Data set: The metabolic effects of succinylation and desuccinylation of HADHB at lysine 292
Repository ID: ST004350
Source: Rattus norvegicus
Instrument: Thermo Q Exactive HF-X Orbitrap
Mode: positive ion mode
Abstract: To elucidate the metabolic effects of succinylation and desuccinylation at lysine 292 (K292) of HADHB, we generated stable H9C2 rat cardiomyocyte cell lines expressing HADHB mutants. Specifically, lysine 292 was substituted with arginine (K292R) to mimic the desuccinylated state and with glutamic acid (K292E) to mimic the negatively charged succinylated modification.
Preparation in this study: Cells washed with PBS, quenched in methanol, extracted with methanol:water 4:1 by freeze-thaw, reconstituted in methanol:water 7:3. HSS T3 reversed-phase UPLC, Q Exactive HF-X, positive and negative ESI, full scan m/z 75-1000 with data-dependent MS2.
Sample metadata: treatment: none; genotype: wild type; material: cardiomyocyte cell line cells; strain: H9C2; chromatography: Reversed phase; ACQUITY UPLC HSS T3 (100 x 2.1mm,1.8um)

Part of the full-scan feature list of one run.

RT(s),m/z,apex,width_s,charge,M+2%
293,123.117,2.5e6,42,-,-
293,364.121,1.3e6,4,-,-
293,191.105,8.1e5,27,-,-
294,280.163,3.2e6,38,-,-
294,249.147,1.8e6,4,-,-
294,297.137,1.5e6,9,-,-
294,227.164,1.3e6,10,-,-
295,232.137,6.9e6,6,1,-
295,188.164,6.1e6,4,-,-
295,257.222,2.3e6,3,-,-
295,200.165,1.7e6,11,-,-
295,191.143,1.2e6,8,-,-
296,198.186,2.6e6,4,-,-
296,181.158,1.4e6,4,-,-
296,396.147,1.2e6,11,-,-
296,163.148,1.1e6,4,-,-
296,211.170,8.9e5,18,-,-
296,146.980,8.7e5,68,-,-
296,526.223,4.1e6,4,-,-
296,369.127,1.2e6,4,-,-
296,260.186,1.1e6,4,-,-
296,297.168,8.1e5,17,-,-
297,208.155,9.9e5,6,-,-
297,239.199,9.5e5,13,-,-
297,144.138,9.3e5,12,-,-
297,284.972,9.0e5,34,-,-
297,219.138,7.8e5,7,-,-
298,340.158,7.6e6,4,1,-
298,180.102,2.3e6,4,-,-
298,237.184,2.1e6,7,-,-
298,570.196,1.1e6,3,-,-
298,372.185,1.1e6,4,-,-
298,222.185,1.1e6,7,-,-
299,209.132,3.2e6,9,1,-
299,332.189,2.3e6,4,-,-
299,202.216,2.2e6,10,-,-
299,546.193,1.6e6,4,-,-
299,179.106,1.2e6,21,-,-
299,881.661,1.2e6,7,-,-
299,106.050,9.5e5,71,-,-
299,115.965,7.6e5,26,-,-
299,109.522,3.5e6,109,-,-
299,321.091,1.9e6,5,-,-
299,361.178,9.4e5,4,-,-
299,120.102,8.5e5,37,-,-
300,159.117,5.4e6,5,-,-
300,290.268,3.0e6,8,-,-
300,480.182,2.0e6,6,-,-
300,252.106,1.9e6,5,-,-
300,202.970,1.1e6,107,-,-
300,117.070,9.5e5,6,-,-
300,251.000,7.5e5,26,-,-
301,181.122,3.4e6,14,-,-
301,153.127,2.7e6,8,-,-
301,199.133,1.6e6,8,-,-
301,310.167,8.0e5,5,-,-
301,241.143,7.6e5,11,-,-
302,258.171,1.6e6,6,-,-
302,659.899,1.0e6,10,-,-
302,133.106,8.6e5,25,-,-
302,729.733,8.0e5,7,-,-
302,171.138,1.3e6,18,-,-
302,228.159,1.0e6,6,-,-
302,163.112,8.6e5,45,-,-
302,212.165,7.7e5,5,-,-
303,101.060,1.0e7,15,1,-
303,241.104,9.3e6,13,1,-
303,262.237,2.4e6,8,-,-
303,588.258,2.3e6,4,1,-
303,219.122,1.6e6,10,-,-
303,83.067,1.2e6,17,-,-
303,161.132,9.4e5,24,-,-
303,215.164,7.9e5,14,-,-
304,145.065,4.0e6,6,-,-
304,163.075,3.4e6,5,-,-
304,102.536,3.2e6,134,-,-
304,193.123,1.6e6,12,-,-
304,229.144,1.4e6,8,-,-
304,761.583,1.2e6,10,-,-
304,476.241,1.2e6,10,-,-
304,179.143,1.1e6,34,-,-
304,729.395,1.1e6,7,-,-
304,207.138,1.1e6,40,-,-
304,684.198,9.5e5,37,-,-
304,659.671,7.5e5,5,-,-
305,318.174,3.1e6,6,-,-
305,167.993,2.3e6,5,-,-
305,280.136,1.1e6,6,-,-
305,164.067,8.2e5,20,-,-
305,236.148,3.6e6,10,-,-
305,278.211,1.6e6,4,-,-
305,359.236,1.4e6,5,-,-
305,183.989,1.1e6,5,-,-
305,612.182,1.0e6,32,-,-
305,104.031,1.0e6,29,-,-
305,537.166,7.6e5,8,-,-
306,269.157,3.3e6,4,-,-
306,388.226,2.7e6,5,-,-
306,636.278,2.3e6,5,-,-
306,492.237,1.5e6,4,-,-
306,136.112,1.1e6,76,-,-
306,83.055,9.6e5,7,-,-
307,526.256,3.8e6,4,-,-
307,119.086,3.5e6,8,-,-
307,347.165,1.4e6,6,-,-
307,183.101,1.2e6,22,-,-
307,350.159,1.0e6,3,-,-
308,300.290,4.4e6,7,1,-
308,300.216,1.3e6,4,-,-
308,236.957,9.6e5,38,-,-
308,282.279,9.2e5,8,-,-
308,257.078,8.9e5,8,-,-
308,233.175,7.7e5,6,-,-
308,261.112,7.6e5,5,-,-
308,221.154,1.0e7,4,1,-
308,206.136,2.6e6,8,2,-
308,411.263,1.2e6,9,-,-
308,295.111,1.1e6,4,-,-
308,352.123,1.0e6,10,-,-
308,198.087,8.6e5,5,-,-
308,203.143,8.0e5,8,-,-
308,274.092,7.8e5,22,-,-
309,109.102,5.7e6,7,-,-
309,215.983,9.4e5,43,-,-
309,127.123,9.1e5,38,-,-
309,225.148,8.9e5,32,-,-
309,294.188,8.9e5,8,-,-
309,391.285,8.3e5,28,-,-
309,724.523,7.6e5,10,-,-
310,255.158,2.2e6,7,-,-
310,510.193,2.0e6,3,-,-
310,572.211,1.4e6,9,-,-
310,295.191,7.5e5,11,-,-
311,180.175,7.8e6,4,-,-
311,237.149,3.6e6,4,-,-
311,209.153,2.5e6,8,-,-
311,245.174,2.5e6,3,-,-
311,277.141,2.3e6,4,-,-
311,219.138,1.4e6,5,-,-
311,516.293,1.3e6,4,-,-
311,111.044,1.3e6,7,-,-
311,263.121,1.2e6,3,-,-
311,444.259,1.0e6,4,-,-
311,326.178,9.3e5,7,-,-
311,106.065,9.1e5,49,-,-
311,308.279,7.9e5,75,-,-
311,256.264,7.8e5,35,-,-
311,83.050,7.7e5,5,-,-
311,163.148,3.6e6,4,-,-
311,341.100,3.3e6,4,-,-
311,181.159,2.8e6,4,-,-
311,227.164,2.0e6,4,-,-
311,208.170,1.8e6,3,-,-
311,239.164,1.5e6,22,-,-
311,138.128,1.3e6,4,-,-
311,786.596,1.3e6,14,1,-
311,93.070,1.3e6,16,-,-
311,124.112,1.2e6,5,-,-
311,133.530,1.1e6,25,-,-
311,191.143,1.1e6,6,-,-
311,173.133,1.1e6,5,-,-
311,328.176,1.1e6,10,-,-
312,337.190,3.3e6,7,1,-
312,381.147,3.2e6,4,-,-
312,188.107,2.8e6,4,-,-
312,295.021,2.0e6,4,-,-
312,750.546,1.1e6,7,-,-
312,83.055,1.1e6,9,-,-
312,381.254,8.6e5,4,-,-
312,558.234,8.3e5,4,-,-
312,215.126,8.1e5,13,-,-
312,156.138,8.0e5,22,-,-
313,123.080,6.7e6,27,1,-
313,174.092,1.2e6,4,-,-
313,734.561,1.2e6,15,-,-
313,223.170,1.0e6,30,-,-
313,281.138,8.3e5,7,-,-
314,253.179,1.2e6,14,-,-
314,123.049,9.2e5,56,-,-
314,788.611,7.7e5,10,-,-
314,260.168,5.4e6,4,-,-
314,216.160,3.6e6,4,-,-
314,452.190,3.5e6,4,-,-
314,213.149,3.3e6,5,-,-
314,235.131,3.0e6,11,-,-
314,280.136,1.9e6,8,-,-
314,731.601,1.7e6,4,-,-
314,758.569,1.6e6,22,-,-
314,705.591,1.3e6,17,-,-
315,560.244,4.9e6,3,-,-
315,230.175,4.6e6,5,-,-
315,137.096,2.2e6,9,-,-
315,133.033,8.4e5,29,-,-
315,298.273,7.8e5,5,-,-
316,338.143,3.7e6,8,-,-
317,813.366,1.4e6,3,-,-
317,99.513,9.0e5,32,-,-
317,340.195,7.8e6,12,1,-
317,219.101,2.7e6,5,-,-
318,769.484,2.2e6,5,-,-
318,763.607,2.1e6,5,-,-
318,794.497,1.6e6,5,-,-
318,758.467,1.6e6,8,-,-
318,232.190,1.6e6,3,-,-
319,230.212,3.2e6,4,-,-
319,780.485,2.3e6,5,-,-
319,790.996,2.1e6,3,-,-
319,714.439,1.9e6,5,-,-
319,802.000,1.8e6,5,2,-
319,734.455,1.8e6,6,-,-
319,180.102,1.8e6,3,-,-
319,715.000,1.7e6,6,-,-
319,739.459,1.6e6,5,-,-
319,774.480,1.5e6,7,-,-
319,635.384,1.5e6,7,-,-
319,811.492,1.4e6,7,-,-
319,547.331,1.2e6,5,-,-
319,737.454,1.1e6,8,-,-
320,807.501,2.5e6,5,-,-
320,670.414,1.8e6,5,-,-
320,591.358,1.6e6,5,-,-
320,767.471,1.5e6,7,-,-
320,729.452,1.5e6,4,-,-
320,693.426,1.5e6,5,-,-
320,151.148,1.4e6,5,-,-
320,818.634,1.4e6,5,-,-
320,759.469,1.3e6,6,-,-
320,720.120,1.3e6,6,-,-
320,749.469,1.2e6,4,-,-
320,528.237,1.1e7,4,1,-
320,679.410,1.9e6,5,1,-
320,708.437,1.3e6,5,-,-
320,739.578,1.2e6,9,-,-
321,292.153,6.6e6,5,1,-
321,711.442,1.7e6,6,-,-
321,723.445,1.5e6,7,-,-
321,824.258,1.2e6,4,-,-
321,759.693,1.1e6,5,-,-
321,684.198,9.9e5,7,-,-
322,214.180,2.3e6,11,-,-
322,813.505,1.7e6,8,-,-
322,818.510,1.7e6,5,-,-
322,749.137,1.4e6,5,-,-
322,654.411,1.3e6,6,-,-
322,802.375,1.2e6,7,-,-
323,261.112,4.9e6,4,-,-
323,490.260,3.6e6,10,1,-
323,302.306,2.6e6,9,-,-
323,275.127,2.3e6,5,-,-
323,786.608,2.3e6,7,-,-
323,247.133,1.4e6,6,-,-
323,293.138,1.3e6,5,-,-
323,746.567,1.3e6,16,-,-
323,229.125,1.0e6,6,-,-
323,306.169,2.8e6,4,-,-
323,278.212,1.3e6,4,-,-
324,835.266,1.5e6,7,-,-
324,301.010,1.4e6,4,-,-
324,396.146,1.2e6,5,-,-
324,144.138,1.0e6,7,-,-
324,832.514,9.9e5,5,-,-
324,272.222,9.0e5,3,-,-
325,163.075,1.1e7,4,-,-
325,425.279,6.9e6,11,1,-
325,145.065,4.5e6,6,-,-
325,135.080,3.6e6,5,-,-
325,133.065,3.6e6,5,-,-
325,233.118,2.2e6,7,-,-
325,267.159,1.8e6,10,-,-
325,762.587,1.0e6,6,-,-
325,249.148,9.7e5,24,-,-
326,348.311,4.7e6,9,1,-
326,219.101,2.1e6,5,-,-
326,786.596,1.9e6,8,-,-
326,233.657,1.5e6,8,-,-
326,439.261,1.1e6,15,-,-
326,230.175,9.8e5,8,-,-
326,286.238,8.0e5,6,-,-
326,177.127,3.9e6,5,-,-
326,268.154,1.8e6,4,-,-
326,133.033,7.4e5,4,-,-
327,282.152,2.3e6,11,-,-
327,239.165,1.6e6,8,-,-
327,147.080,1.2e6,14,-,-
328,258.222,8.6e6,11,1,-
328,276.233,8.3e6,11,1,-
328,281.139,1.4e6,4,-,-
328,511.296,1.1e6,3,-,-
328,445.186,8.1e5,3,-,-
329,359.288,6.6e6,4,1,-
329,395.309,1.9e6,4,-,-
329,224.092,1.6e6,9,-,-
329,304.285,1.6e6,8,-,-
329,380.166,1.6e6,3,-,-
329,372.166,1.2e6,3,-,-
329,193.123,8.4e5,8,-,-
329,230.136,4.9e6,9,2,-
329,592.220,2.3e6,5,-,-
329,459.264,1.8e6,8,-,-
329,423.196,1.6e6,5,-,-
329,332.189,1.6e6,11,-,-
329,83.067,1.1e6,7,-,-
329,243.159,8.6e5,5,-,-
329,611.183,7.8e5,4,-,-
330,168.139,6.9e6,5,-,-
330,300.289,3.0e6,10,1,-
330,762.599,1.4e6,8,-,-
330,241.104,1.1e6,35,-,-
330,99.513,8.6e5,11,-,-
331,141.091,1.2e6,15,-,-
332,361.178,2.8e6,7,-,-
332,786.604,2.6e6,4,-,-
332,149.132,1.6e6,33,-,-
332,354.239,1.5e6,4,-,-
332,240.196,1.5e6,4,-,-
332,225.185,1.2e6,11,-,-
332,207.174,8.5e5,5,-,-
332,133.101,8.4e5,13,-,-
332,183.010,7.5e5,9,-,-
332,235.131,7.5e5,5,-,-
332,258.206,1.3e6,5,-,-
332,431.206,1.3e6,8,-,-
332,167.143,1.2e6,11,-,-
332,396.150,1.1e6,4,-,-
332,590.199,1.0e6,4,-,-
332,153.091,8.5e5,11,-,-
332,308.279,7.8e5,4,-,-
333,263.128,3.1e6,4,-,-
333,245.116,2.8e6,4,-,-
333,275.127,1.7e6,4,-,-
333,169.122,1.7e6,9,-,-
333,217.122,1.3e6,4,-,-
333,185.154,1.3e6,9,-,-
333,101.071,1.2e6,12,-,-
333,83.067,1.1e6,4,-,-
334,156.990,7.6e6,96,-,-
334,292.206,6.2e6,11,1,-
334,338.143,4.8e6,5,-,-
334,734.571,3.3e6,14,-,-
334,473.243,2.4e6,7,-,-
334,464.282,2.0e6,16,-,-
334,498.318,1.2e6,4,-,-
334,207.138,1.0e6,14,-,-
334,467.331,8.6e5,8,-,-
334,104.031,8.5e5,12,-,-
335,181.028,8.3e6,254,-,-
335,223.096,2.5e6,7,-,-
335,132.066,8.7e5,10,-,-
335,198.098,8.3e5,12,-,-
335,274.301,7.5e6,5,-,-
335,166.123,7.2e6,4,-,-
335,274.309,6.4e6,8,-,-
335,200.996,4.2e6,76,-,-
335,102.536,3.3e6,25,-,-
335,144.982,1.9e6,218,-,-
335,225.149,1.6e6,24,-,-
335,704.515,1.0e6,11,-,-
335,233.154,8.4e5,12,-,-
335,172.170,8.3e5,10,-,-
335,173.078,8.2e5,11,-,-
336,152.107,7.0e6,4,-,-
336,222.169,6.7e6,7,-,-
336,296.256,2.3e6,7,-,-
336,167.107,2.1e6,4,-,-
336,150.091,2.0e6,7,-,-
336,429.188,1.8e6,3,-,-
336,150.027,1.7e6,15,-,-
336,787.447,1.6e6,5,-,-
336,120.966,1.5e6,37,-,-
336,123.041,1.3e6,216,-,-
336,275.463,1.1e6,5,-,-
336,310.113,1.0e6,15,-,-
336,122.060,1.0e6,16,-,-
336,140.068,1.0e6,11,-,-
336,169.086,8.7e5,5,-,-
337,227.126,9.0e6,8,1,-
337,233.105,4.9e6,4,-,-
337,229.133,3.1e6,4,-,-
337,129.070,2.9e6,5,-,-
337,190.050,2.4e6,64,-,-
337,111.519,2.0e6,24,-,-
337,707.535,1.8e6,14,-,-
337,211.123,1.6e6,6,-,-
337,94.546,1.5e6,14,-,-
337,480.307,1.3e6,11,-,-
337,126.055,1.1e6,35,-,-
337,120.102,1.1e6,13,-,-
337,123.049,1.0e6,15,-,-
337,95.069,9.7e5,7,-,-
337,180.045,9.2e5,35,-,-
337,309.126,8.8e5,13,-,-
337,121.028,8.3e5,12,-,-
338,340.282,7.6e6,11,-,-
338,84.081,7.0e6,58,-,-
338,90.507,4.5e6,68,-,-
338,257.267,1.7e6,13,-,-
338,198.017,1.7e6,38,-,-
338,207.174,1.3e6,20,-,-
338,82.538,1.2e6,35,-,-
338,153.077,1.2e6,32,-,-
